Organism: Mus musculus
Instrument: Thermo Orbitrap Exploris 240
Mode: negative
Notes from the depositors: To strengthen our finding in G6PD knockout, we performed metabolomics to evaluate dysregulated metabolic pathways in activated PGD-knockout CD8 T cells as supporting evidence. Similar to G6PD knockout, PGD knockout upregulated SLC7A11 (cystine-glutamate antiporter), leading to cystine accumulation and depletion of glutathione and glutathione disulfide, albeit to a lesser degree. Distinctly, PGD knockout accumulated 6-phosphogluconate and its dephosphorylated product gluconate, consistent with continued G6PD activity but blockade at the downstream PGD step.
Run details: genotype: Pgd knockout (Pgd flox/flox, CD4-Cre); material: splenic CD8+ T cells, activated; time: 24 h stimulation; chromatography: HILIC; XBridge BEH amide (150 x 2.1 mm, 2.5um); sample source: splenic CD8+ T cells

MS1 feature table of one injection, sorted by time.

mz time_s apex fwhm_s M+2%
89.045 481 3.5e4 17 -
89.003 481 3.5e4 28 -
187.047 482 2.4e5 16 -
75.009 482 1.3e5 46 -
129.017 482 8.4e4 40 -
188.052 482 8.1e4 10 -
190.955 482 7.0e4 23 -
220.976 482 5.2e4 21 -
244.968 482 5.1e4 24 -
248.973 482 4.4e4 43 -
479.048 482 3.5e4 21 -
91.004 483 5.6e5 9 -
218.072 483 3.5e5 13 29
136.863 483 9.7e4 12 -
118.005 483 6.7e4 204 -
277.854 483 4.4e4 26 -
189.838 483 4.0e4 8 -
243.968 485 5.1e5 29 4
431.042 485 7.8e4 22 -
453.024 485 4.2e4 10 -
409.060 486 8.6e4 20 -
172.832 486 4.9e4 20 -
201.054 486 4.8e4 13 -
413.031 486 3.7e4 7 -
391.049 486 3.6e4 16 -
200.033 486 3.3e4 7 -
71.014 487 1.7e5 33 -
201.038 488 4.6e5 20 -
187.038 488 1.7e5 15 -
89.029 488 9.5e4 16 -
188.950 488 7.3e4 21 -
180.041 488 6.7e4 9 -
86.025 488 4.9e4 21 -
98.025 488 4.5e4 25 -
89.004 488 4.3e4 10 -
187.036 489 1.6e5 20 -
298.990 489 1.1e5 12 -
89.020 489 1.0e5 10 -
441.070 489 9.8e4 14 -
307.100 489 8.5e4 11 -
